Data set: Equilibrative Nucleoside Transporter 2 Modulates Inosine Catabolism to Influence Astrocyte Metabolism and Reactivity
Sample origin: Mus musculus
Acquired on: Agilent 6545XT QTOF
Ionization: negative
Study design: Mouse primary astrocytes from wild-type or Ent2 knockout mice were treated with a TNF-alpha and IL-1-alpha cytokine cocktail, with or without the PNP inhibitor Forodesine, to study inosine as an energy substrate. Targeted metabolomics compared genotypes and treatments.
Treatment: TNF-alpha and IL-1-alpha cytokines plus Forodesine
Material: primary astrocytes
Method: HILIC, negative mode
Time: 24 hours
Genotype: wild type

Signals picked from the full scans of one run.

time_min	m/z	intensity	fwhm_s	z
3.75	493.0	2.0e3	4	-
3.75	755.0	1.9e3	4	-
3.75	837.0	1.8e3	3	-
3.75	919.0	1.3e3	3	1
3.75	509.0	1.1e3	4	-
3.75	934.9	9.0e2	4	-
3.75	591.0	6.3e2	2	1
3.76	345.0	4.7e3	2	-
3.76	411.0	3.8e3	4	-
3.76	329.0	3.3e3	4	-
3.76	591.0	2.4e3	5	1
3.76	673.0	2.2e3	4	-
3.76	263.0	2.1e3	5	-
3.76	427.0	2.0e3	4	-
3.76	770.9	1.3e3	3	-
3.76	852.9	1.1e3	4	-
3.76	525.0	9.5e2	5	-
3.76	607.0	4.3e2	4	-
3.77	427.0	1.7e3	4	-
3.77	606.9	1.5e3	3	-
3.77	509.0	1.4e3	5	-
3.77	181.0	1.4e3	5	-
3.77	786.9	7.2e2	2	-
3.77	127.0	6.4e2	7	-
3.77	868.9	5.0e2	2	-
3.78	524.9	9.8e2	4	-
3.78	704.9	6.5e2	3	-
3.78	99.0	2.4e3	6	-
3.78	247.0	1.5e3	5	-
3.78	622.9	1.0e3	3	-
3.78	442.9	7.5e2	6	-
3.78	376.9	5.8e2	9	-
3.78	337.0	5.0e2	3	-
3.78	459.0	4.4e2	2	-
3.79	157.0	5.5e3	7	1
3.79	540.9	6.1e2	4	-
3.79	638.9	4.1e2	3	-
3.81	220.9	6.1e2	32	-
3.82	119.0	6.0e3	3	-
3.82	458.9	4.1e2	6	-
3.83	360.9	9.5e2	8	-
3.86	278.9	5.9e2	12	-
3.88	195.1	6.0e2	4	-
3.93	61.0	4.7e2	21	-
3.95	536.1	4.3e2	3	-
3.98	85.0	7.5e2	12	-
3.99	98.9	2.6e4	12	-
3.99	100.9	6.8e3	13	-
3.99	128.0	4.0e2	4	-
4.00	83.0	2.5e3	12	-
4.00	167.0	4.8e2	6	-
4.01	145.1	6.4e3	8	1
4.01	183.0	6.4e2	7	-
4.02	127.1	1.2e3	7	-
4.05	74.0	1.5e3	7	-
4.06	104.0	2.7e3	6	-
4.08	131.0	5.2e2	5	-
4.10	79.0	1.3e3	7	-
4.12	242.1	1.4e4	6	1
4.12	316.1	6.6e3	6	1
4.12	171.0	8.2e2	7	-
4.12	168.0	5.9e2	6	-
4.13	146.0	5.9e2	14	-
4.14	99.0	7.9e2	3	-
4.15	154.9	4.4e2	5	-
4.15	161.0	4.0e2	6	-
4.18	236.9	4.8e2	25	-
4.23	85.0	2.9e4	5	1
4.23	129.0	2.1e3	5	-
4.25	131.0	7.9e2	5	-
4.27	214.0	7.4e3	6	1
4.27	140.0	8.8e2	5	-
4.27	536.1	4.3e2	4	-
4.27	61.0	4.0e2	2	-
4.28	154.9	4.1e2	6	-
4.32	255.2	5.2e2	33	-
4.33	320.1	8.4e2	4	-
4.35	239.1	6.0e2	8	-
4.36	359.1	1.1e3	6	-
4.36	99.0	9.1e2	11	-
4.37	179.1	6.1e4	5	1
4.37	161.0	3.5e3	6	1
4.37	87.0	3.2e3	6	-
4.37	125.0	9.4e2	6	-
4.37	101.0	4.6e2	5	-
4.37	71.0	6.5e2	6	-
4.45	146.0	4.8e2	15	-
4.47	73.0	5.2e3	4	-
4.47	288.1	4.7e2	4	-
4.47	154.9	4.1e2	9	-
4.47	117.0	1.1e3	5	-
4.48	103.0	5.7e2	4	-
4.49	115.0	9.1e2	3	-
4.49	459.0	7.9e2	4	-
4.50	421.1	1.7e4	3	1
4.50	88.0	3.9e3	3	-
4.50	174.0	3.4e3	3	-
4.50	306.1	3.4e3	4	-
4.50	130.1	2.9e3	3	-
4.50	129.0	7.1e2	4	-
4.50	101.0	6.5e2	5	-
4.51	419.1	3.0e3	4	1
4.51	147.0	1.0e3	4	-
4.51	71.0	6.3e2	4	-
4.51	272.1	5.7e2	3	-
4.52	74.0	4.7e2	4	-
4.54	102.1	2.8e4	4	1
4.54	146.0	2.4e4	4	1
4.54	128.0	4.7e3	4	-
4.54	168.0	1.3e3	5	-
4.54	331.1	5.1e2	3	-
4.55	184.0	1.8e3	6	-
4.59	61.0	4.6e2	3	-
4.62	307.1	7.8e2	5	-
4.64	154.0	4.7e2	5	-
4.65	88.0	9.2e3	4	1
4.65	132.0	8.8e3	4	1
4.65	170.0	6.3e2	5	-
4.67	115.0	3.9e3	5	-
4.67	71.0	3.6e3	5	-
4.68	133.0	4.5e3	5	-
4.68	225.1	2.7e3	5	-
4.68	73.0	2.3e3	4	-
4.68	89.0	1.4e3	5	-
4.71	160.1	6.3e2	5	-
4.72	61.0	4.1e2	13	-
4.86	386.0	1.2e3	3	-
4.87	79.0	2.8e3	4	-
4.87	81.0	2.0e3	4	-
4.91	157.0	7.2e2	24	-
5.02	346.1	2.4e3	3	-
5.03	95.0	1.1e3	52	-
5.04	141.0	1.1e3	25	-
5.12	644.0	1.2e3	4	-
5.12	662.1	1.0e3	4	-
5.12	540.1	7.5e2	4	-
5.12	628.1	4.9e2	3	-
5.13	606.1	1.7e4	3	1
5.14	97.0	7.2e3	3	-
5.14	146.0	3.8e3	4	1
5.14	190.0	1.1e3	4	-
5.14	80.0	9.5e2	3	-
5.15	333.1	3.2e3	3	-
5.15	121.0	2.5e3	7	-
5.15	116.9	5.1e2	26	-
5.19	141.0	8.9e2	5	-
5.21	173.0	1.7e3	7	-
5.21	136.9	5.6e2	13	-
5.22	157.0	4.3e2	4	-
5.22	77.0	4.9e3	52	-
5.22	154.9	1.4e3	7	-
5.22	197.0	5.9e2	6	-
5.23	487.1	8.8e2	3	-
5.23	428.0	5.0e2	2	-
5.24	119.0	2.0e3	72	-
5.25	77.0	1.1e3	20	-
5.26	323.0	9.3e3	3	1
5.27	401.0	9.9e2	2	-
5.27	210.0	2.0e3	3	-
5.27	97.0	1.4e3	3	-
5.27	190.0	1.4e3	5	-
5.27	317.1	9.7e2	2	-
5.27	421.1	5.0e2	2	-
5.28	79.0	5.1e4	3	-
5.28	248.0	8.9e2	3	-
5.28	232.0	7.6e2	4	-
5.29	524.1	2.3e3	2	-
5.29	147.0	4.6e2	6	-
5.30	121.0	2.1e3	10	-
5.32	85.0	5.8e3	3	-
5.32	173.0	1.2e3	6	-
5.32	129.0	8.9e2	3	-
5.32	62.0	4.6e2	12	-
5.33	111.0	4.5e2	3	-
5.34	445.1	2.5e3	3	-
5.36	347.0	2.9e4	3	1
5.37	385.0	1.3e3	3	-
5.37	369.0	6.3e2	3	-
5.39	255.2	4.8e2	38	-
5.40	146.0	5.2e3	2	1
5.40	289.1	9.4e2	2	-
5.40	194.9	7.5e2	4	-
5.40	165.0	6.4e2	13	-
5.40	229.0	6.0e2	3	-
5.40	154.0	5.0e2	4	-
5.40	259.0	4.8e2	10	-
5.42	133.0	5.1e2	2	-
5.42	196.9	7.9e2	5	-
5.44	292.9	4.6e3	6	-
5.44	330.9	8.8e2	7	-
5.44	99.0	6.8e2	6	-
5.44	314.9	5.5e2	5	-
5.44	234.9	4.6e2	8	-
5.45	176.9	8.9e3	6	-
5.45	236.9	4.2e3	4	-
5.45	63.0	3.0e3	7	-
5.45	174.9	1.4e3	4	-
5.45	254.9	1.3e3	4	-
5.45	216.9	1.0e3	7	-
5.45	232.9	8.9e2	7	-
5.45	296.9	6.1e2	5	-
5.45	412.9	5.2e2	6	-
5.45	316.9	4.9e2	3	-
5.45	512.8	4.8e2	5	-
5.45	526.8	4.1e2	3	-
5.45	181.0	4.0e2	3	-
5.46	79.0	4.8e5	9	-
5.46	97.0	1.6e5	5	-
5.46	194.9	1.9e4	6	-
5.46	278.9	3.2e3	5	-
5.46	414.8	1.5e3	4	-
5.46	156.9	1.3e3	4	-
5.46	390.9	1.2e3	5	-
5.46	334.9	1.1e3	4	-
5.46	428.9	8.6e2	6	-
5.46	158.9	8.3e2	5	-
5.46	314.9	7.4e2	5	-
5.46	199.0	5.8e2	6	-
5.47	81.0	1.9e3	7	-
5.47	260.9	6.2e2	3	-
5.47	488.9	5.2e2	4	-
5.48	354.1	2.0e3	3	-
5.48	259.0	5.5e2	4	-
5.49	426.0	2.5e4	3	1
5.49	524.0	6.3e2	3	-
5.49	250.0	4.7e2	3	-
5.49	129.0	4.3e2	3	-
5.50	85.0	5.2e2	3	-
5.52	178.9	1.6e3	10	-
5.52	322.0	1.0e3	4	-
5.55	140.0	5.8e3	4	-
5.56	238.0	5.5e2	4	-
5.57	167.0	4.2e3	3	-
5.58	185.0	2.1e3	3	-
5.63	338.1	1.6e3	3	-
5.63	101.0	8.9e2	3	-
5.63	117.0	5.3e2	3	-
5.64	73.0	8.1e2	4	-
5.69	81.0	1.2e3	4	-
5.71	191.0	1.5e4	14	1
5.71	147.0	2.3e3	6	-
5.71	337.0	9.5e2	13	-
5.71	88.0	4.5e2	10	-
5.71	129.0	2.7e3	13	-
5.71	103.0	7.3e2	7	-
5.71	425.1	5.4e2	3	-
5.72	111.0	9.9e3	14	1
5.72	85.0	8.1e3	14	-
5.72	168.0	4.9e3	5	-
5.72	726.2	2.2e3	3	1
5.72	362.6	1.8e3	3	-
5.72	363.1	5.8e2	2	-
5.72	280.0	4.3e2	5	-
5.73	87.0	1.2e4	14	-
5.73	403.0	2.1e3	3	-
5.75	242.1	1.0e3	5	-
5.78	59.0	4.8e2	12	-
5.80	610.1	6.1e2	3	-
5.81	294.0	5.3e2	12	-
5.81	155.0	5.1e2	13	-
5.82	174.9	1.2e3	9	-
5.83	295.0	2.4e3	14	1
5.86	165.0	4.1e2	6	-
5.86	234.9	4.4e2	8	-
5.89	592.1	1.1e3	3	-
5.90	528.0	1.3e3	5	-
5.90	426.0	1.1e3	5	-
5.90	158.9	4.8e2	3	-
5.90	588.0	4.4e2	4	-
5.91	506.0	7.5e4	4	1
5.91	543.9	1.8e3	5	-
5.92	402.0	4.9e2	3	-
5.93	579.0	3.5e3	2	1
5.96	320.1	1.6e4	3	1
5.96	302.1	1.1e4	3	1
5.96	240.1	4.5e3	3	1
5.96	97.0	3.5e3	15	-
5.96	216.1	1.6e3	3	-
5.96	128.0	6.1e2	2	-
5.96	284.0	5.5e2	3	-
5.96	424.0	5.1e2	2	-
5.96	172.1	4.8e2	2	-
5.97	110.0	2.9e3	3	-
5.97	196.1	6.5e2	3	-
6.02	273.0	4.3e2	4	-
6.06	442.0	1.7e3	4	-
6.06	59.0	4.7e2	12	-
6.08	436.1	1.6e3	3	-
6.08	259.0	6.1e2	2	-
6.10	66.0	4.0e2	13	-
6.11	194.9	1.1e3	13	-
6.11	173.0	1.1e3	9	-
6.11	154.9	9.2e2	10	-
6.12	190.0	1.9e3	17	-
6.12	176.9	7.1e2	14	-
6.12	141.0	6.0e2	11	-
6.14	116.9	5.3e2	15	-
6.15	435.1	6.9e2	4	-
6.16	79.0	1.2e4	6	-
6.16	174.9	1.1e3	3	-
6.16	234.9	5.4e2	2	-
6.16	294.0	4.2e2	16	-
6.16	483.0	9.8e3	3	1
6.17	520.9	6.2e2	3	-
6.17	504.9	5.7e2	3	-
6.17	452.1	5.6e2	3	-
6.21	742.1	5.8e2	2	-
6.22	403.6	8.5e2	4	-
6.22	305.6	8.0e2	4	-
6.23	611.1	5.1e4	4	1
6.23	272.1	1.3e3	5	-
6.23	306.1	1.2e3	5	-
6.23	667.1	9.6e2	4	-
6.23	633.1	9.3e2	5	-
6.23	304.1	6.6e2	4	-
6.23	128.0	5.3e2	4	-
6.23	669.1	4.2e2	2	-
6.24	305.1	3.0e3	5	-
6.24	649.1	9.8e2	5	-
6.29	83.0	9.9e2	41	-
6.34	145.1	9.0e2	8	-
6.35	85.0	2.2e3	8	-
6.36	482.0	1.9e3	4	-
6.38	535.6	4.0e2	2	-
6.39	535.1	8.6e2	3	-
6.46	79.0	5.1e3	2	-
6.47	85.0	1.9e3	15	-
6.48	522.0	2.5e3	5	1
6.48	295.0	1.0e3	6	-
6.48	174.9	4.4e2	5	-
6.50	435.1	5.9e2	9	-
6.67	79.0	3.2e3	2	-
6.70	79.0	3.2e3	3	-
6.70	159.1	4.0e2	5	-
6.76	79.0	3.1e3	3	-
6.76	255.2	4.5e2	127	-
6.81	79.0	3.0e3	6	-
6.83	121.0	2.3e3	257	-
6.86	85.0	9.4e2	6	-
6.94	66.0	4.2e2	48	-
6.96	85.0	7.2e2	2	-
7.00	79.0	2.4e3	4	-
7.02	417.1	4.1e2	42	-
7.07	176.9	9.8e2	78	-
7.12	79.0	2.1e3	3	-
7.13	85.0	8.0e2	4	-
7.15	197.0	1.1e3	45	-
7.18	85.0	8.3e2	5	-
7.27	194.9	1.7e3	76	-
7.30	85.0	5.5e2	2	-
7.30	155.9	4.7e2	53	-
7.33	85.0	7.9e2	3	-
7.35	79.0	1.6e3	2	-
7.40	85.0	7.3e2	4	-
7.41	116.9	8.8e2	79	-
7.42	234.0	7.8e2	65	-
7.43	164.0	4.5e2	12	-
7.46	165.0	7.3e2	283	-
7.48	197.0	1.3e3	22	-
7.49	85.0	7.0e2	22	-
7.50	79.0	1.7e3	2	-
7.51	435.1	6.4e2	36	-
7.51	272.9	5.0e2	49	-
7.52	79.0	1.7e3	11	-
7.60	62.0	6.7e2	64	-
7.63	1239.6	4.1e2	3	-
7.73	79.0	1.5e3	19	-
7.73	197.0	1.0e3	3	-
7.79	197.0	1.2e3	10	-
7.83	234.0	7.4e2	12	-
7.85	85.0	6.0e2	4	-
7.90	85.0	6.5e2	17	-
7.94	194.9	1.7e3	233	-
7.94	77.0	1.2e3	260	-
7.97	197.0	1.2e3	15	-
7.99	234.0	6.3e2	6	-
8.02	272.9	5.0e2	227	-
8.06	79.0	1.2e3	3	-
8.09	234.0	5.7e2	3	-
8.11	79.0	1.2e3	3	-
8.14	255.2	4.6e2	110	-
8.21	79.0	1.2e3	6	-
8.23	234.0	6.6e2	9	-
8.26	79.0	1.2e3	5	-
8.27	66.0	4.1e2	83	-
8.28	234.0	6.2e2	3	-
8.34	197.0	1.1e3	4	-
8.34	234.0	5.5e2	4	-
8.38	234.0	4.8e2	2	-
8.40	79.0	1.2e3	6	-
8.40	147.0	9.5e2	124	-
8.41	436.1	4.0e2	32	-
8.44	234.0	5.9e2	5	-
8.46	259.6	7.0e2	23	-
8.47	435.1	1.4e3	43	-
8.49	252.0	4.3e2	42	-
8.51	176.9	9.9e2	230	-
8.51	234.0	6.0e2	6	-
8.57	79.0	1.0e3	3	-
8.59	683.3	1.3e3	16	-
